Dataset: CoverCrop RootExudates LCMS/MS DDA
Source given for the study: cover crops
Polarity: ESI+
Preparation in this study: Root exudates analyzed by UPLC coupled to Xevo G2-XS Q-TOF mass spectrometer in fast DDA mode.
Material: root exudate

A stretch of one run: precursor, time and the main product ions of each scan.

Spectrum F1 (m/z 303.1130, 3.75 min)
(245.139,100)
(144.078,82)
(112.120,47)
(146.967,46)
(199.030,45)
(263.185,43)
(222.119,36)
(121.095,33)
(187.097,33)
(84.963,32)
(137.066,28)
(137.102,27)
(98.100,26)
(175.012,25)
(244.170,25)
(226.875,24)
(175.064,23)
(168.084,22)
(110.066,21)
(148.973,21)
(170.956,21)
(209.072,21)
(162.123,20)
(199.023,20)
(165.076,19)
(175.116,19)
(190.936,19)
(108.050,18)

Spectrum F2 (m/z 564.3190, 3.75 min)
(520.351,100)
(397.118,63)
(221.037,52)
(424.224,52)
(564.317,47)
(199.143,42)
(403.087,42)
(548.117,41)
(261.130,40)
(265.175,40)
(546.266,40)
(553.702,34)
(355.180,33)
(381.395,33)
(421.289,33)
(473.124,33)
(280.166,31)
(397.100,31)
(441.066,31)
(346.062,30)
(433.144,30)
(549.820,30)
(532.779,29)
(330.082,28)
(454.249,25)
(474.200,25)
(519.334,25)
(546.746,25)

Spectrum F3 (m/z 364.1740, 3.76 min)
(301.119,100)
(265.109,80)
(329.184,40)
(115.008,39)
(112.115,36)
(222.119,35)
(320.189,34)
(323.145,33)
(219.102,32)
(265.090,32)
(164.147,31)
(183.001,30)
(223.146,30)
(151.122,28)
(156.979,27)
(237.086,27)
(304.180,26)
(319.110,26)
(83.048,25)
(111.120,25)
(251.082,25)
(265.132,25)
(204.071,24)
(241.764,24)
(124.040,23)
(223.105,23)
(283.104,23)
(305.111,23)

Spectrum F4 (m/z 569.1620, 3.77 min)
(508.158,100)
(507.179,89)
(377.074,78)
(381.746,72)
(552.181,61)
(553.424,61)
(504.245,59)
(307.156,57)
(297.002,52)
(467.156,50)
(505.099,48)
(176.022,46)
(301.081,46)
(337.970,46)
(369.047,46)
(390.210,46)
(261.113,43)
(299.154,43)
(364.171,43)
(470.821,43)
(209.130,41)
(227.963,41)
(496.246,41)
(127.072,39)
(181.099,39)
(261.071,39)
(300.089,39)
(363.130,39)

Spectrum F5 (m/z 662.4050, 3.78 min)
(622.016,100)
(498.988,79)
(405.250,76)
(183.079,74)
(516.236,74)
(487.154,66)
(500.232,66)
(373.024,63)
(70.068,61)
(431.130,61)
(495.162,55)
(501.303,55)
(637.838,55)
(640.809,55)
(242.147,53)
(505.761,53)
(643.620,53)
(346.236,50)
(174.022,47)
(262.147,47)
(265.150,47)
(361.789,47)
(534.435,47)
(623.039,47)

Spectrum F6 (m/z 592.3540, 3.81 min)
(563.149,100)
(467.157,97)
(420.274,88)
(545.304,77)
(504.329,55)
(202.081,52)
(322.072,50)
(426.003,50)
(347.028,45)
(515.759,43)
(522.141,43)
(563.193,42)
(370.985,40)
(315.233,38)
(549.184,38)
(341.139,37)
(346.163,35)
(352.260,35)
(405.964,35)
(435.214,35)
(531.128,35)
(85.066,33)
(366.145,33)
(475.194,33)
(475.226,33)
(513.010,33)
(576.249,33)
(193.105,32)

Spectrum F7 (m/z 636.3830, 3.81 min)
(636.391,100)
(619.235,8)
(475.176,8)
(348.072,7)
(164.069,7)
(497.044,7)
(579.141,7)
(506.336,7)
(87.043,7)
(246.069,6)
(279.131,6)
(417.208,6)
(192.146,6)
(605.410,6)
(543.223,5)
(376.812,5)
(297.888,5)
(323.177,5)
(249.110,4)
(465.967,4)
(341.098,4)
(481.303,4)
(509.332,4)

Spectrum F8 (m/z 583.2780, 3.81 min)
(583.281,100)
(440.212,23)
(413.220,21)
(566.322,20)
(548.403,19)
(321.201,13)
(419.145,13)
(435.176,11)
(566.046,10)
(231.070,10)
(361.034,10)
(386.282,10)
(549.389,9)
(549.653,9)
(173.131,9)
(296.052,8)
(454.274,8)
(379.101,8)
(424.727,8)
(118.085,7)
(208.077,7)
(239.056,7)
(381.461,7)
(416.142,7)
(468.309,7)

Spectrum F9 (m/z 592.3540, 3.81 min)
(592.353,100)
(201.141,36)
(450.125,21)
(467.760,18)
(189.055,14)
(425.104,14)
(339.121,12)
(145.049,11)
(385.290,11)
(231.089,10)
(347.958,10)
(534.024,10)
(334.171,9)
(240.167,9)
(306.143,9)
(337.108,9)
(359.006,9)
(430.135,9)
(207.058,8)
(258.155,8)
(489.318,8)
(118.085,8)
(236.169,8)
(417.108,8)
(422.289,8)
(140.063,7)
(140.946,7)
(254.133,7)

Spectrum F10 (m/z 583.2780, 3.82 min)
(114.091,100)
(192.991,92)
(231.066,78)
(434.109,78)
(475.536,78)
(278.184,73)
(275.082,70)
(483.102,68)
(412.298,65)
(369.151,62)
(290.990,59)
(343.921,59)
(349.079,59)
(140.072,57)
(420.965,57)
(428.047,57)
(459.137,57)
(499.968,57)
(538.234,57)
(555.283,57)
(130.159,54)
(230.137,54)
(299.989,54)
(409.116,54)
(435.162,54)
(177.054,51)
(229.045,51)
(423.122,51)

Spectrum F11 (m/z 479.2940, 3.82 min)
(338.127,100)
(224.072,81)
(197.132,60)
(228.168,56)
(153.142,53)
(289.101,50)
(298.124,50)
(194.081,49)
(275.074,49)
(228.071,47)
(474.307,41)
(211.153,37)
(323.144,37)
(379.269,35)
(449.238,35)
(268.174,34)
(276.008,34)
(159.092,32)
(234.121,32)
(380.227,32)
(472.036,32)
(76.061,31)
(399.262,31)
(281.154,29)
(395.220,29)
(414.003,29)
(435.327,29)
(136.069,28)

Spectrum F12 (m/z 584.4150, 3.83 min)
(538.008,100)
(495.076,93)
(120.047,83)
(410.261,60)
(390.183,52)
(437.782,45)
(566.441,45)
(408.933,43)
(499.222,43)
(381.092,42)
(566.298,42)
(353.207,40)
(441.127,40)
(562.874,38)
(136.073,33)
(295.148,33)
(358.234,33)
(421.022,33)
(442.105,33)
(523.780,33)
(539.300,33)
(280.083,30)
(309.073,30)
(311.133,30)
(315.065,30)
(343.315,30)
(574.349,30)

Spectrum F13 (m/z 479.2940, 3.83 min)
(479.291,100)
(374.957,64)
(386.048,60)
(383.020,34)
(410.298,34)
(433.213,34)
(436.242,31)
(463.107,31)
(132.042,27)
(371.088,24)
(289.099,23)
(292.196,22)
(350.247,22)
(380.174,22)
(103.055,20)
(270.107,20)
(279.098,20)
(267.121,19)
(307.121,19)
(357.821,19)
(366.231,19)
(386.001,19)
(390.171,19)
(139.134,18)
(140.067,18)
(256.955,18)
(284.070,18)
(452.676,18)

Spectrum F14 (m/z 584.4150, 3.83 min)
(441.101,100)
(140.073,98)
(492.311,84)
(358.199,73)
(566.241,61)
(228.161,57)
(434.200,57)
(371.133,53)
(339.065,51)
(542.349,51)
(132.104,49)
(309.069,49)
(327.192,49)
(328.130,49)
(390.164,49)
(420.753,47)
(566.428,47)
(84.074,43)
(362.084,43)
(528.692,41)
(134.960,39)
(242.152,39)
(260.954,39)
(301.083,39)
(477.120,39)
(517.062,39)
(480.583,37)
(542.122,37)

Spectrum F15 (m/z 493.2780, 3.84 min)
(379.267,100)
(384.416,15)
(379.296,14)
(394.175,14)
(477.176,14)
(341.146,13)
(178.163,13)
(280.037,12)
(349.105,12)
(402.967,12)
(86.097,11)
(207.079,11)
(390.023,11)
(437.113,11)
(437.242,10)
(460.160,10)
(247.046,9)
(112.116,9)
(380.272,9)
(403.270,9)
(411.978,9)
(458.278,9)
(469.087,9)
(268.108,8)
(283.000,8)
(349.173,8)
(366.245,8)
(407.003,8)

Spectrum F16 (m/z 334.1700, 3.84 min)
(252.123,100)
(200.082,12)
(247.125,9)
(120.054,8)
(234.113,6)
(164.082,6)
(145.058,5)
(135.875,5)
(203.114,5)
(148.090,5)
(113.940,4)
(235.146,4)
(112.114,4)
(127.071,4)
(230.888,4)
(195.957,4)
(245.075,4)
(147.116,4)
(152.975,4)
(190.152,4)
(317.114,4)
(114.105,3)
(172.089,3)
(192.103,3)
(207.983,3)
(239.073,3)
(247.884,3)
(295.174,3)

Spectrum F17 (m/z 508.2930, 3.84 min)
(355.966,100)
(83.052,49)
(95.091,49)
(235.106,45)
(121.037,42)
(171.080,41)
(274.099,35)
(207.164,34)
(376.185,33)
(492.364,31)
(158.089,30)
(151.034,29)
(329.039,29)
(83.084,27)
(239.137,27)
(263.083,25)
(347.091,25)
(359.077,25)
(366.137,25)
(367.798,25)
(392.042,25)
(414.469,25)
(130.036,24)
(255.207,24)
(276.104,24)
(296.181,24)
(328.264,24)
(343.189,24)

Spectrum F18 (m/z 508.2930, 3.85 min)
(421.164,100)
(437.802,79)
(342.091,63)
(320.988,60)
(199.034,56)
(277.075,56)
(294.190,55)
(124.081,53)
(404.854,53)
(194.054,52)
(259.074,52)
(212.137,50)
(243.107,48)
(362.204,47)
(239.146,45)
(263.178,45)
(367.114,44)
(231.048,40)
(133.070,39)
(371.036,39)
(313.085,37)
(407.074,37)
(377.195,35)
(306.045,34)
(336.129,34)
(380.233,34)
(159.042,32)
(325.027,32)

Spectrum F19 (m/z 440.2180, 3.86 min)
(270.211,100)
(114.095,66)
(153.112,56)
(264.091,55)
(265.179,51)
(382.991,49)
(227.184,43)
(141.027,39)
(97.073,32)
(241.118,32)
(300.688,32)
(114.105,29)
(355.823,29)
(358.140,29)
(385.287,29)
(128.077,28)
(133.064,27)
(268.113,27)
(210.056,26)
(326.174,26)
(160.078,24)
(167.031,24)
(200.120,24)
(211.142,24)
(247.102,24)
(293.127,24)
(395.207,24)
(140.064,23)

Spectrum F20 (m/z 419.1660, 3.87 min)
(172.143,100)
(310.371,58)
(401.207,55)
(345.191,43)
(304.166,38)
(114.103,33)
(254.978,33)
(276.184,32)
(303.154,32)
(85.030,31)
(230.167,31)
(112.078,29)
(239.189,29)
(356.125,29)
(226.062,26)
(255.124,26)
(266.049,26)
(273.125,26)
(306.171,26)
(316.112,26)
(373.021,26)
(389.453,26)
(132.036,25)
(147.116,25)
(277.031,25)
(284.155,25)
(374.119,25)
(107.081,24)

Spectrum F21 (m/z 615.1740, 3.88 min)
(533.982,100)
(515.894,93)
(247.148,54)
(525.087,52)
(569.068,51)
(598.213,49)
(512.049,44)
(468.244,43)
(362.116,41)
(357.115,39)
(299.162,38)
(513.174,38)
(145.060,36)
(496.766,36)
(421.053,34)
(430.025,34)
(446.065,34)
(170.116,33)
(316.949,33)
(446.302,33)
(496.081,33)
(576.092,33)
(226.113,31)
(315.013,31)
(459.260,31)
(482.815,31)
(523.913,31)
(531.009,31)

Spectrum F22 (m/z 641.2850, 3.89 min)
(554.980,100)
(402.163,58)
(383.291,55)
(353.120,53)
(537.978,53)
(376.876,45)
(526.138,45)
(584.226,45)
(118.084,40)
(357.109,40)
(475.150,40)
(568.753,40)
(505.201,38)
(256.198,37)
(498.944,37)
(556.618,37)
(354.242,35)
(495.296,35)
(285.008,33)
(399.115,33)
(399.201,33)
(422.013,33)
(549.917,33)
(583.218,33)
(372.240,32)
(441.227,32)
(493.406,32)
(519.800,32)

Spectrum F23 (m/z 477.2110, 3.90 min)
(378.161,100)
(387.911,82)
(245.085,60)
(137.061,58)
(415.104,51)
(283.130,38)
(417.167,37)
(258.086,34)
(409.151,34)
(441.203,34)
(329.092,32)
(377.273,32)
(425.289,32)
(175.039,31)
(279.137,31)
(367.049,31)
(153.070,29)
(221.007,29)
(265.071,29)
(331.171,29)
(336.097,29)
(364.067,29)
(417.179,29)
(422.133,29)
(210.073,28)
(356.145,28)
(398.244,28)
(433.072,28)

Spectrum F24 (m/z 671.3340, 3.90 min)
(656.377,100)
(557.653,97)
(528.934,86)
(627.415,63)
(299.056,62)
(638.283,58)
(129.065,50)
(426.274,44)
(436.922,36)
(118.094,35)
(411.064,35)
(513.610,35)
(620.319,35)
(279.086,32)
(431.188,32)
(525.078,31)
(532.578,31)
(314.168,29)
(402.887,28)
(635.979,28)
(496.752,27)
(511.117,27)
(337.028,26)
(361.009,26)
(368.178,26)
(592.170,26)
(637.242,26)
(507.329,23)

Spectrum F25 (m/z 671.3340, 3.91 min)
(671.343,100)
(517.078,11)
(604.798,10)
(411.105,9)
(316.049,6)
(555.221,6)
(569.207,6)
(397.154,5)
(516.015,5)
(472.330,4)
(635.393,4)
(484.172,4)
(488.167,4)
(469.038,4)
(501.188,4)
(548.633,4)
(613.029,4)

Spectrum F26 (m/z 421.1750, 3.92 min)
(280.227,100)
(198.038,51)
(95.041,49)
(112.124,40)
(188.141,36)
(337.102,36)
(171.073,30)
(259.119,29)
(185.132,25)
(307.935,25)
(364.187,25)
(404.188,25)
(421.169,25)
(262.143,22)
(292.951,22)
(339.004,22)
(363.190,22)
(296.103,21)
(378.188,21)
(404.235,21)
(112.116,20)
(152.048,20)
(189.054,20)
(223.145,20)
(229.156,20)
(248.128,20)
(305.088,20)
(332.036,20)

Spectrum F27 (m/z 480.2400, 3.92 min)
(366.232,100)
(125.071,60)
(462.262,50)
(223.070,49)
(399.195,49)
(334.137,41)
(353.200,41)
(416.029,40)
(249.116,35)
(291.078,34)
(430.184,34)
(436.302,34)
(190.129,32)
(255.115,32)
(273.126,32)
(450.217,32)
(463.009,32)
(217.191,31)
(114.086,29)
(193.951,29)
(270.173,29)
(375.173,29)
(133.078,28)
(257.013,28)
(100.997,26)
(127.073,26)
(199.069,26)
(212.068,26)

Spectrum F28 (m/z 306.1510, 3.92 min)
(179.080,100)
(210.158,17)
(185.081,17)
(261.204,14)
(141.073,10)
(225.098,9)
(121.070,8)
(275.161,8)
(187.143,7)
(207.113,7)
(289.027,7)
(103.060,7)
(219.096,7)
(260.207,7)
(146.097,7)
(157.082,7)
(161.058,7)
(287.119,7)
(161.109,6)
(167.081,6)
(192.122,6)
(232.067,6)
(176.954,5)
(181.081,5)
(140.101,5)
(165.054,5)
(100.071,5)
(100.078,5)

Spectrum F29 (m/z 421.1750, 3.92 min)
(255.097,100)
(193.107,81)
(250.157,79)
(292.200,75)
(322.858,74)
(376.107,66)
(123.097,64)
(322.072,62)
(377.182,58)
(342.256,55)
(355.073,53)
(257.030,51)
(316.814,51)
(175.151,47)
(376.217,47)
(266.100,45)
(140.108,43)
(218.886,43)
(296.897,41)
(307.856,41)
(218.120,40)
(421.181,40)
(97.068,38)
(195.147,38)
(241.111,38)
(375.112,38)
(378.189,38)
(403.242,38)

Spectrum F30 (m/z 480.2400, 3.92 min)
(480.238,100)
(254.147,56)
(463.312,39)
(217.103,38)
(381.039,34)
(247.937,32)
(373.867,32)
(136.992,31)
(383.130,31)
(399.145,31)
(463.255,31)
(172.138,28)
(415.062,28)
(149.062,27)
(337.079,27)
(432.182,25)
(246.034,24)
(393.024,24)
(395.217,24)
(415.154,24)
(314.955,22)
(339.058,22)
(464.194,22)
(187.106,21)
(208.798,21)
(351.214,21)
(190.121,20)
(302.139,20)

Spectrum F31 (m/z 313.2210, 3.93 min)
(253.231,100)
(171.152,40)
(154.121,32)
(254.238,21)
(273.070,19)
(97.075,16)
(95.052,15)
(154.132,13)
(231.166,11)
(198.939,10)
(267.072,10)
(263.165,9)
(217.081,8)
(99.048,8)
(212.144,8)
(145.063,7)
(151.119,7)
(109.102,7)
(123.046,7)
(128.056,7)
(232.133,7)
(264.801,7)
(177.089,7)
(182.994,7)
(222.085,7)
(69.035,6)
(119.087,6)
(133.108,6)

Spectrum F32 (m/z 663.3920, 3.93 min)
(302.199,100)
(511.877,64)
(441.164,46)
(404.823,41)
(239.067,39)
(410.021,33)
(557.821,30)
(363.037,26)
(618.994,26)
(273.120,24)
(519.318,24)
(572.055,24)
(460.980,23)
(499.977,23)
(521.106,23)
(525.037,23)
(411.009,22)
(635.365,22)
(133.101,21)
(295.117,21)
(302.077,21)
(361.061,21)
(421.292,21)
(429.116,21)

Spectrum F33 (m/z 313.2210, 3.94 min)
(253.230,100)
(154.125,54)
(171.151,39)
(253.247,37)
(155.128,22)
(153.100,12)
(231.159,10)
(254.214,9)
(136.048,8)
(137.096,8)
(161.072,8)
(134.109,8)
(146.102,8)
(170.006,8)
(143.083,7)
(119.083,7)
(126.001,7)
(180.936,7)
(225.091,7)
(253.049,7)
(296.179,7)
(109.105,7)
(100.106,6)
(249.069,6)
(113.966,6)
(139.985,6)
(235.094,6)
(251.125,6)

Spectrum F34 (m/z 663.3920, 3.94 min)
(441.776,100)
(488.247,98)
(457.186,76)
(537.537,56)
(560.332,56)
(607.633,56)
(179.095,53)
(641.419,53)
(502.265,49)
(510.305,47)
(587.588,47)
(618.100,46)
(517.659,44)
(175.086,42)
(523.235,42)
(598.993,42)
(365.121,41)
(489.873,41)
(520.341,39)
(299.143,37)
(339.163,37)
(572.193,37)
(613.693,37)
(636.041,37)
(538.313,36)
(552.918,36)
(377.041,34)
(394.228,34)

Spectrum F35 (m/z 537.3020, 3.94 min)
(507.316,100)
(507.303,37)
(507.338,26)
(531.224,25)
(321.084,22)
(131.078,21)
(72.081,19)
(450.998,19)
(435.126,18)
(427.213,17)
(406.157,14)
(478.254,14)
(519.310,14)
(223.080,13)
(395.654,13)
(445.098,13)
(436.038,13)
(458.322,13)
(155.056,11)
(211.052,11)
(374.914,11)
(392.227,11)
(259.083,11)
(275.094,11)
(281.206,11)
(438.117,11)
(195.105,10)
(211.130,10)

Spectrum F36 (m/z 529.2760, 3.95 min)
(478.951,100)
(114.092,77)
(458.319,61)
(411.096,60)
(479.270,60)
(155.074,58)
(410.810,58)
(444.124,56)
(400.003,53)
(304.816,48)
(57.035,47)
(297.116,47)
(310.187,47)
(359.179,47)
(168.159,44)
(372.253,44)
(466.061,42)
(309.263,40)
(382.259,40)
(488.096,39)
(494.334,37)
(155.102,36)
(376.196,36)
(419.055,36)
(511.305,34)
(235.140,32)
(301.001,32)
(361.172,32)

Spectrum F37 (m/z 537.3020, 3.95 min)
(507.326,100)
(310.199,99)
(239.178,97)
(514.161,94)
(508.310,87)
(529.326,87)
(507.307,84)
(207.972,80)
(346.145,75)
(120.076,68)
(328.121,61)
(381.904,58)
(186.057,56)
(380.253,56)
(412.262,56)
(446.274,53)
(519.266,53)
(521.145,53)
(422.158,51)
(267.080,48)
(263.133,46)
(270.092,46)
(287.034,46)
(366.280,46)
(520.234,46)
(215.148,44)
(312.912,44)
(381.081,44)

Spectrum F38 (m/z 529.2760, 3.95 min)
(355.147,100)
(448.300,51)
(493.326,51)
(445.249,48)
(511.307,42)
(193.158,38)
(99.051,35)
(371.182,34)
(466.240,34)
(511.231,28)
(509.181,26)
(173.131,25)
(208.086,25)
(395.906,25)
(415.224,25)
(452.092,24)
(511.288,24)
(386.240,24)
(453.969,24)
(493.291,24)
(147.042,23)
(259.059,23)
(395.092,23)
(128.068,22)
(133.084,22)
(276.177,21)
(154.118,20)
(366.123,20)

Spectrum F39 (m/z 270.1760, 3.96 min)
(109.101,100)
(170.119,50)
(152.108,34)
(153.091,25)
(125.097,10)
(188.126,8)
(81.071,7)
(124.120,7)
(107.086,7)
(124.112,6)
(67.052,5)
(110.103,5)
(135.078,4)
(83.087,4)
(67.058,4)
(93.069,4)
(125.091,3)
(111.083,3)

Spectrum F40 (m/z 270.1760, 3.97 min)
(109.102,100)
(170.117,51)
(153.091,38)
(152.105,20)
(83.086,17)
(67.052,15)
(171.121,14)
(170.127,14)
(125.101,13)
(67.057,10)
(135.090,9)
(79.054,8)
(124.111,8)
(134.100,7)
(95.086,7)
(107.094,7)
(154.093,6)
(107.079,6)
(126.103,5)
(150.100,5)
(124.117,4)
(111.092,4)
(125.024,4)
(188.127,4)
(79.064,4)
(188.134,4)
(141.120,4)
(77.042,4)

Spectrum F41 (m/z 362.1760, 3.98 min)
(149.035,100)
(199.053,92)
(345.153,80)
(303.063,78)
(362.180,75)
(251.143,70)
(257.099,66)
(217.074,63)
(339.015,59)
(206.088,56)
(229.077,51)
(263.153,51)
(344.182,49)
(303.156,47)
(253.216,46)
(138.020,44)
(184.022,44)
(327.196,44)
(213.075,42)
(299.173,42)
(324.270,42)
(84.963,41)
(206.099,41)
(209.049,41)
(217.045,41)
(245.131,39)
(281.109,37)
(178.066,36)

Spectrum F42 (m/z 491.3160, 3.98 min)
(448.257,100)
(447.315,92)
(100.116,86)
(472.240,71)
(184.071,68)
(177.109,58)
(331.248,56)
(376.123,54)
(102.010,51)
(206.118,51)
(410.169,51)
(282.095,49)
(330.939,49)
(439.212,49)
(104.043,44)
(142.084,44)
(313.989,44)
(91.057,42)
(349.058,42)
(201.027,41)
(344.227,39)
(361.188,37)
(227.132,36)
(317.021,36)
(273.022,34)
(432.324,34)
(435.179,34)
(349.223,32)

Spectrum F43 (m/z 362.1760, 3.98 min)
(362.180,100)
(179.046,60)
(100.117,56)
(220.135,53)
(168.052,50)
(110.062,48)
(257.115,47)
(67.054,42)
(213.077,41)
(303.136,39)
(315.117,39)
(207.119,37)
(303.089,37)
(201.051,35)
(181.105,33)
(223.074,33)
(271.140,31)
(338.800,31)
(358.147,31)
(180.987,29)
(275.111,29)
(281.123,29)
(194.030,28)
(84.023,27)
(138.050,27)
(244.145,27)
(257.098,27)
(297.078,27)

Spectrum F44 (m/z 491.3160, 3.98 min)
(237.114,100)
(320.189,83)
(449.134,71)
(473.201,59)
(474.179,53)
(149.023,52)
(304.185,50)
(357.216,50)
(473.242,48)
(413.254,41)
(210.039,40)
(408.998,40)
(473.226,38)
(250.063,36)
(280.159,36)
(445.184,36)
(461.282,36)
(206.125,34)
(272.142,34)
(391.153,34)
(427.928,34)
(438.235,34)
(234.120,33)
(277.298,33)
(99.098,31)
(242.880,31)
(292.153,31)
(375.198,31)

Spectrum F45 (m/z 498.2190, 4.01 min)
(319.069,100)
(416.132,78)
(219.122,73)
(386.191,71)
(138.099,67)
(368.257,58)
(241.197,55)
(126.055,51)
(461.213,44)
(321.889,42)
(86.095,41)
(452.158,41)
(386.065,40)
(372.077,38)
(140.066,37)
(371.321,37)
(385.217,37)
(207.087,36)
(481.273,36)
(252.145,34)
(372.973,34)
(354.300,33)
(316.180,32)
(444.189,32)
(190.050,30)
(431.782,30)
(481.256,30)
(201.155,29)

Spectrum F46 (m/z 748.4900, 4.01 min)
(748.496,100)
(689.475,36)
(426.121,13)
(393.246,10)
(597.091,10)
(600.672,10)
(605.960,10)
(690.438,9)
(606.186,9)
(619.100,9)
(662.071,8)
(316.149,7)
(681.221,6)
(626.285,6)
(704.179,6)
(300.973,5)
(624.623,5)
(646.683,5)
(713.232,5)
(727.597,5)
(731.507,5)

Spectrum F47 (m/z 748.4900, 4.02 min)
(748.492,100)
(657.234,16)
(139.916,15)
(639.630,14)
(510.345,10)
(731.409,8)
(568.247,8)
(718.228,8)
(429.035,7)
(735.380,7)
(347.188,7)
(460.737,7)
(589.214,7)
(672.035,7)
(191.061,6)
(341.066,6)
(534.095,6)
(620.413,6)
(524.021,5)
(727.342,5)
(730.292,5)
(600.287,5)
(735.478,5)

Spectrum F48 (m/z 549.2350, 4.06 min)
(481.259,100)
(127.077,16)
(304.053,14)
(338.203,12)
(331.113,11)
(398.044,11)
(505.231,10)
(482.266,10)
(148.067,9)
(547.495,8)
(448.869,8)
(153.089,7)
(230.088,7)
(418.067,7)
(481.288,7)
(482.283,7)
(140.068,7)
(412.983,7)
(279.124,6)
(424.191,6)
(283.115,6)
(461.280,6)
(253.029,6)
(385.227,6)
(436.183,6)
(70.068,5)
(308.127,5)
(256.091,5)

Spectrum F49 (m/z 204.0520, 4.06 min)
(190.072,100)
(158.062,90)
(145.025,81)
(166.123,81)
(78.048,73)
(130.069,73)
(120.048,63)
(145.064,63)
(129.073,59)
(106.069,54)
(133.067,54)
(136.113,54)
(92.063,51)
(130.026,51)
(116.958,49)
(173.108,49)
(95.083,46)
(202.057,46)
(92.054,44)
(122.098,44)
(126.972,44)
(131.084,44)
(146.085,44)

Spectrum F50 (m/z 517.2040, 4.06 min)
(419.314,100)
(438.089,89)
(497.553,46)
(282.129,40)
(130.041,37)
(466.180,34)
(481.214,34)
(224.126,33)
(330.009,32)
(398.273,32)
(407.264,30)
(394.081,28)
(507.056,28)
(421.727,27)
(243.108,26)
(305.163,26)
(99.044,24)
(146.100,24)
(233.096,24)
(235.107,24)
(267.025,24)
(301.094,24)
(445.174,24)
(314.044,23)
(328.971,23)
(338.133,23)
(345.246,23)
(366.237,23)

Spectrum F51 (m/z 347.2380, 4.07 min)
(221.150,100)
(139.072,50)
(266.140,22)
(122.072,13)
(248.164,12)
(139.079,11)
(104.063,11)
(288.155,10)
(241.127,10)
(215.069,10)
(187.117,10)
(249.039,10)
(111.057,9)
(159.116,8)
(214.970,8)
(222.158,7)
(307.169,7)
(191.066,7)
(224.112,7)
(233.058,7)
(112.115,7)
(167.110,7)
(241.119,7)
(151.035,7)
(179.107,7)
(146.077,6)
(249.171,6)
(119.085,6)
